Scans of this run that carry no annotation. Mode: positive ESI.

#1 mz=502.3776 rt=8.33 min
(101.096,8)|(102.102,4)|(115.076,8)|(115.112,53)|(117.091,100)|(157.122,4)|(157.131,4)|(162.141,4)|(173.152,24)|(174.161,5)|(175.132,73)|(176.138,10)|(182.091,3)|(231.195,8)|(233.175,37)|(249.173,4)|(291.215,20)|(349.260,6)

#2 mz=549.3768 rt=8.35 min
(81.035,18)|(182.042,15)|(233.060,18)|(247.937,26)|(298.350,18)|(299.262,15)|(309.131,15)|(313.242,14)|(314.190,15)|(314.745,14)|(321.084,14)|(321.178,24)|(337.104,15)|(431.951,16)|(504.234,16)|(547.385,21)|(547.483,21)|(549.379,100)

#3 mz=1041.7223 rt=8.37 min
(223.147,16)|(231.173,12)|(265.163,13)|(273.162,11)|(401.332,11)|(443.242,10)|(447.166,14)|(451.242,22)|(465.283,10)|(537.522,14)|(740.466,13)|(868.602,11)|(954.660,16)|(992.629,10)|(1021.943,12)|(1026.782,10)|(1039.681,13)|(1041.731,100)

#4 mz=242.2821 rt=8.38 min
(168.140,4)|(175.975,2)|(196.087,6)|(223.128,5)|(242.280,100)

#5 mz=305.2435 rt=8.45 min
(167.898,18)|(262.159,100)|(285.168,70)|(287.125,63)|(301.875,38)

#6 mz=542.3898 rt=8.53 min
(81.030,37)|(115.111,88)|(116.113,15)|(117.089,41)|(173.151,100)|(174.157,11)|(175.139,23)|(185.124,14)|(214.148,25)|(231.193,30)|(233.172,16)|(243.169,15)|(249.204,13)|(255.150,11)|(289.232,18)|(347.274,12)|(371.240,15)|(429.268,12)

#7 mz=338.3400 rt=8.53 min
(95.079,8)|(109.098,8)|(114.092,10)|(137.136,10)|(156.130,12)|(163.072,12)|(198.174,7)|(237.237,13)|(239.220,7)|(243.049,7)|(254.285,12)|(279.157,9)|(280.305,8)|(284.311,10)|(307.145,9)|(321.309,21)|(322.325,8)|(338.336,100)

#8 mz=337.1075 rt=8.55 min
(97.103,6)|(100.075,9)|(121.097,5)|(125.132,4)|(139.111,4)|(157.156,1)|(161.853,2)|(184.161,5)|(225.227,3)|(254.250,5)|(268.277,4)|(277.131,4)|(319.290,3)|(321.313,5)|(322.327,5)|(335.177,3)|(335.265,5)|(337.103,100)

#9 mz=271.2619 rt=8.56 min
(84.082,3)|(95.086,8)|(97.066,2)|(97.101,3)|(103.076,4)|(111.085,2)|(121.098,3)|(124.087,2)|(145.114,2)|(153.121,2)|(171.130,2)|(205.193,2)|(211.029,2)|(223.213,2)|(243.228,100)|(244.231,12)|(261.234,11)|(269.254,2)

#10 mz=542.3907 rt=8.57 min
(115.113,51)|(117.090,24)|(123.113,15)|(160.139,14)|(172.138,16)|(173.152,100)|(175.137,18)|(176.134,19)|(178.157,15)|(233.174,33)|(243.175,19)|(252.280,14)|(271.263,31)|(295.186,13)|(310.096,14)|(311.257,15)|(389.261,20)|(507.424,16)

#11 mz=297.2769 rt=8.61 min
(79.054,25)|(80.946,24)|(95.074,20)|(95.093,28)|(97.064,18)|(97.099,20)|(105.032,26)|(137.123,22)|(139.114,22)|(157.123,30)|(163.150,22)|(186.149,16)|(224.165,18)|(233.224,66)|(234.226,24)|(251.244,66)|(256.258,23)|(297.275,100)

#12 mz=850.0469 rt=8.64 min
(155.979,3)|(167.960,5)|(236.966,4)|(319.925,4)|(331.223,3)|(337.105,3)|(400.019,4)|(431.947,3)|(563.957,5)|(563.985,5)|(564.979,7)|(655.986,7)|(675.979,15)|(808.001,100)|(809.002,23)|(826.554,3)|(847.597,7)|(850.042,40)

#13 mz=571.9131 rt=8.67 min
(81.031,16)|(115.111,65)|(117.091,38)|(173.153,100)|(174.157,16)|(175.132,18)|(185.134,19)|(214.153,29)|(231.194,34)|(233.176,17)|(243.177,19)|(272.197,11)|(311.218,11)|(347.280,10)|(371.242,15)|(429.281,12)|(487.323,12)|(552.497,22)

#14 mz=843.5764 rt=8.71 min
(157.119,1)|(168.145,1)|(171.137,1)|(172.143,1)|(199.221,1)|(203.126,1)|(281.245,2)|(291.223,1)|(365.353,1)|(422.394,1)|(589.338,1)|(617.380,1)|(677.462,1)|(699.464,1)|(839.624,2)|(840.644,1)|(841.609,1)|(843.577,100)

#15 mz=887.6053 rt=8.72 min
(171.137,18)|(184.077,19)|(215.170,18)|(229.204,21)|(261.167,15)|(276.230,20)|(286.285,15)|(317.163,21)|(351.237,17)|(422.223,18)|(427.325,15)|(437.200,16)|(633.386,17)|(842.367,14)|(884.606,34)|(884.641,23)|(885.626,20)|(887.610,100)

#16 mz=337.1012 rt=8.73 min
(95.081,5)|(121.094,4)|(123.076,4)|(123.115,4)|(153.126,3)|(162.051,5)|(168.146,6)|(184.180,5)|(219.102,5)|(254.246,4)|(279.191,3)|(282.281,4)|(298.311,5)|(321.313,4)|(335.180,13)|(335.219,8)|(335.263,3)|(337.106,100)

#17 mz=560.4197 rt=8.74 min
(99.080,11)|(115.074,13)|(115.111,50)|(116.116,10)|(117.091,100)|(118.093,10)|(173.152,62)|(174.151,10)|(175.133,78)|(176.139,15)|(231.155,8)|(231.194,10)|(233.175,52)|(234.177,7)|(291.214,13)|(292.216,7)|(350.260,13)|(541.400,6)

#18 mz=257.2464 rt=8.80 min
(103.938,7)|(179.176,12)|(186.124,9)|(197.121,9)|(221.161,16)|(230.244,5)|(238.220,17)|(257.243,100)

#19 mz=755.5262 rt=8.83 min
(101.063,11)|(117.094,21)|(133.084,11)|(157.090,9)|(157.121,12)|(203.128,28)|(233.174,11)|(255.227,9)|(277.198,10)|(307.215,12)|(335.888,11)|(580.944,9)|(589.329,13)|(711.961,12)|(713.940,16)|(752.516,13)|(753.619,9)|(755.536,100)

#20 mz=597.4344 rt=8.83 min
(81.031,10)|(101.096,9)|(115.112,58)|(117.090,45)|(173.153,100)|(174.156,9)|(175.133,37)|(214.154,10)|(231.195,21)|(233.174,38)|(243.176,8)|(255.154,7)|(289.242,7)|(291.215,11)|(311.220,5)|(349.262,8)|(429.279,8)|(597.438,19)

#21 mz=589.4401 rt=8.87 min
(99.081,4)|(101.096,11)|(115.075,13)|(115.112,72)|(116.115,5)|(117.090,100)|(118.095,7)|(159.139,4)|(173.153,84)|(174.156,14)|(175.132,73)|(176.135,9)|(231.193,10)|(233.174,55)|(234.180,6)|(291.217,23)|(349.255,9)|(407.299,6)

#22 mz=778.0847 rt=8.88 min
(118.095,7)|(236.962,7)|(246.924,8)|(297.931,9)|(302.021,7)|(307.256,7)|(347.987,6)|(409.945,9)|(429.286,6)|(429.944,7)|(449.958,10)|(581.966,7)|(693.992,100)|(694.991,23)|(736.033,23)|(737.030,8)|(776.562,8)|(778.082,44)

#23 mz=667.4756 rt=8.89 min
(99.083,2)|(100.080,2)|(115.081,3)|(117.091,3)|(157.121,10)|(159.137,4)|(175.130,13)|(195.138,2)|(215.164,4)|(233.175,7)|(251.184,2)|(255.230,3)|(300.788,2)|(309.224,3)|(356.081,2)|(440.207,3)|(639.443,2)|(667.471,100)

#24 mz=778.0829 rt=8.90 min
(228.928,5)|(235.980,6)|(315.945,4)|(317.930,7)|(337.944,7)|(388.000,5)|(429.944,7)|(460.007,7)|(513.969,4)|(541.967,7)|(551.317,6)|(561.970,13)|(562.994,5)|(581.975,4)|(693.990,100)|(694.991,20)|(736.034,24)|(775.562,5)

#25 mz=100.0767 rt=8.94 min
(82.939,22)|(100.076,100)

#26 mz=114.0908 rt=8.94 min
(113.029,14)|(113.088,11)|(114.091,100)

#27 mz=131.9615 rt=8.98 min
(86.100,5)|(103.955,11)|(121.966,100)|(123.045,1)|(131.962,8)

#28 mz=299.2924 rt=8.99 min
(93.069,29)|(115.076,23)|(185.153,22)|(194.123,19)|(255.247,14)|(263.163,21)|(271.256,18)|(272.270,23)|(280.162,29)|(282.241,23)|(289.268,18)|(299.288,100)

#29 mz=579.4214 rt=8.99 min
(89.061,6)|(157.073,8)|(165.169,6)|(195.095,7)|(223.153,6)|(243.075,8)|(259.150,7)|(264.232,8)|(283.176,6)|(297.237,8)|(311.245,11)|(332.153,6)|(358.064,8)|(373.272,10)|(401.309,6)|(576.451,11)|(577.490,11)|(579.421,100)

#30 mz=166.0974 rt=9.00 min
(97.083,19)|(107.089,18)|(166.101,100)

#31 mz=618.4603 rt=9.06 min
(101.097,8)|(115.075,12)|(115.111,69)|(116.115,5)|(117.091,100)|(118.093,6)|(159.138,5)|(173.153,85)|(174.155,8)|(175.132,75)|(176.136,10)|(231.196,12)|(233.174,45)|(234.177,6)|(291.215,21)|(349.258,15)|(407.296,7)|(465.340,8)

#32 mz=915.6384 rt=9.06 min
(135.097,2)|(159.135,2)|(171.133,2)|(199.170,2)|(219.217,2)|(227.193,2)|(239.144,2)|(241.228,2)|(281.250,2)|(284.153,2)|(291.206,3)|(311.288,2)|(425.299,2)|(516.036,3)|(618.063,2)|(789.981,2)|(911.715,2)|(915.642,100)

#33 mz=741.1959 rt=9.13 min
(101.064,15)|(225.042,31)|(233.176,17)|(239.091,43)|(241.088,17)|(281.051,28)|(285.012,19)|(299.060,100)|(300.062,75)|(301.056,22)|(341.019,19)|(355.063,24)|(359.027,47)|(415.038,31)|(429.086,82)|(430.087,20)|(503.109,26)|(504.107,24)

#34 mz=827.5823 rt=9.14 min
(87.046,2)|(117.091,2)|(166.095,2)|(171.141,1)|(173.145,1)|(175.133,5)|(177.138,1)|(201.183,1)|(228.204,1)|(234.174,2)|(241.102,1)|(281.257,2)|(310.234,1)|(573.373,2)|(574.365,1)|(823.645,2)|(824.628,4)|(827.586,100)

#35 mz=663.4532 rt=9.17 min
(115.077,10)|(251.049,12)|(327.076,39)|(328.078,9)|(383.137,34)|(384.139,19)|(439.204,48)|(440.205,9)|(495.270,74)|(496.276,30)|(497.265,10)|(551.330,36)|(552.326,11)|(552.358,10)|(607.384,39)|(608.385,12)|(608.414,7)|(663.450,100)

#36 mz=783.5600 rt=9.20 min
(97.063,8)|(101.059,7)|(124.087,52)|(173.123,12)|(199.167,10)|(293.194,13)|(383.152,8)|(417.237,8)|(439.206,13)|(441.217,8)|(495.264,27)|(496.289,10)|(551.328,22)|(607.399,33)|(663.453,72)|(664.470,17)|(781.625,10)|(783.562,100)

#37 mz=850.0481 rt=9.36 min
(117.088,2)|(175.133,8)|(227.933,3)|(233.173,2)|(245.938,2)|(248.914,2)|(291.211,2)|(319.934,2)|(349.256,3)|(391.938,2)|(543.953,4)|(563.962,5)|(583.973,4)|(655.970,4)|(675.975,9)|(808.001,100)|(809.002,12)|(850.049,29)

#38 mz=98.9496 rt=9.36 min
(98.952,38)|(98.982,21)|(99.056,100)|(99.086,3)

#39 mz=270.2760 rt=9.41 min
(109.094,21)|(111.080,9)|(116.050,18)|(173.129,23)|(211.141,26)|(228.229,14)|(252.126,23)|(252.169,17)|(254.208,7)|(270.274,100)

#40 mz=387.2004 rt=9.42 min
(179.178,12)|(223.063,15)|(227.161,14)|(250.999,13)|(291.182,14)|(310.944,4)|(339.338,12)|(341.188,11)|(353.177,10)|(368.356,11)|(372.230,12)|(381.927,4)|(385.267,7)|(385.346,27)|(387.202,100)

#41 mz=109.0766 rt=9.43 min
(90.935,16)|(109.075,100)

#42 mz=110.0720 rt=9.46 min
(82.937,76)|(100.949,100)

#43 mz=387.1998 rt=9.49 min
(173.107,14)|(181.082,11)|(252.984,18)|(277.246,14)|(285.085,14)|(311.020,14)|(324.317,11)|(327.222,11)|(341.183,21)|(343.321,13)|(385.250,33)|(385.280,14)|(385.414,6)|(387.197,100)

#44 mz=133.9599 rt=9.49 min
(122.969,8)|(123.936,4)|(123.962,100)|(123.993,27)|(124.131,10)|(133.958,15)

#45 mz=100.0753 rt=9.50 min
(83.086,17)|(100.076,100)

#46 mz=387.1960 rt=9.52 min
(223.098,36)|(237.149,31)|(277.212,34)|(338.338,29)|(341.187,35)|(367.239,40)|(369.194,28)|(385.187,30)|(385.256,100)

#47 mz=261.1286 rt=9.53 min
(113.059,11)|(253.983,5)|(261.132,100)

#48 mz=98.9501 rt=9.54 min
(80.945,58)|(98.949,100)

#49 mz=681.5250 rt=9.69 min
(189.077,3)|(239.145,3)|(277.221,3)|(280.265,3)|(283.237,3)|(289.107,4)|(316.944,3)|(337.106,3)|(385.137,3)|(443.022,3)|(460.359,3)|(471.002,3)|(513.265,3)|(597.938,4)|(678.421,6)|(679.394,5)|(679.448,5)|(681.527,100)

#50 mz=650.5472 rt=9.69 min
(124.113,10)|(161.130,9)|(166.019,11)|(227.124,9)|(253.146,14)|(262.253,8)|(287.089,14)|(297.223,11)|(334.280,32)|(337.102,17)|(353.155,9)|(361.367,10)|(515.285,8)|(629.573,10)|(647.426,24)|(648.376,12)|(648.553,11)|(650.551,100)

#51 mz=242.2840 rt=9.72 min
(98.984,14)|(135.120,12)|(164.992,15)|(242.280,100)

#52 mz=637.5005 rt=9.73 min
(80.951,4)|(101.069,3)|(101.086,4)|(177.166,2)|(201.062,3)|(225.887,4)|(282.248,3)|(299.061,2)|(326.187,2)|(365.140,3)|(377.262,2)|(467.458,2)|(469.303,3)|(577.514,3)|(634.532,3)|(634.569,3)|(635.522,2)|(637.500,100)

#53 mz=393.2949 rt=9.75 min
(149.021,15)|(150.027,12)|(157.115,10)|(377.235,15)|(391.178,14)|(391.243,9)|(393.295,100)

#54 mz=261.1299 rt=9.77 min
(127.076,100)|(145.189,17)|(177.128,100)|(241.271,37)

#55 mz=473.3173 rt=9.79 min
(110.108,5)|(125.136,9)|(133.095,5)|(173.115,7)|(193.006,4)|(200.058,8)|(202.065,5)|(202.229,4)|(254.289,4)|(267.112,10)|(307.106,9)|(381.172,3)|(419.218,4)|(471.096,2)|(471.223,6)|(471.328,29)|(471.366,14)|(473.318,100)

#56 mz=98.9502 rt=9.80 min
(80.939,38)|(90.935,41)|(98.950,100)

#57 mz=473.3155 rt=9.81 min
(98.986,12)|(200.062,37)|(202.059,24)|(223.200,12)|(253.108,8)|(268.115,18)|(269.118,12)|(270.120,9)|(274.803,12)|(275.816,15)|(285.131,12)|(336.797,10)|(339.003,9)|(377.192,8)|(419.245,7)|(471.328,55)|(471.497,3)|(473.312,100)

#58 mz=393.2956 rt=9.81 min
(144.118,6)|(167.029,26)|(191.112,31)|(263.164,5)|(283.206,19)|(305.270,18)|(334.236,15)|(354.041,13)|(367.197,17)|(377.343,9)|(391.158,12)|(391.199,17)|(391.351,14)|(393.293,100)

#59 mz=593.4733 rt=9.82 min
(87.036,1)|(183.138,1)|(223.075,1)|(224.100,2)|(304.110,1)|(307.273,1)|(335.181,1)|(338.103,1)|(381.305,1)|(393.182,1)|(521.270,1)|(568.981,1)|(590.424,1)|(590.496,1)|(591.289,2)|(591.326,3)|(591.497,11)|(593.473,100)

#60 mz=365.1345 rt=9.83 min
(97.064,16)|(115.071,6)|(123.045,29)|(226.153,14)|(237.105,12)|(249.139,14)|(262.098,7)|(283.135,17)|(293.179,18)|(305.131,14)|(305.166,17)|(305.205,23)|(347.175,13)|(349.301,11)|(363.170,13)|(363.203,14)|(363.251,8)|(365.131,100)

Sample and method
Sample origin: Homo sapiens
Acquired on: maXis
Preparation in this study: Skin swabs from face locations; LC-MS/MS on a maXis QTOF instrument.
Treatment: Colgate facial cleanser
Material: facial skin swab
Time: day 14, 88 hours after use
Data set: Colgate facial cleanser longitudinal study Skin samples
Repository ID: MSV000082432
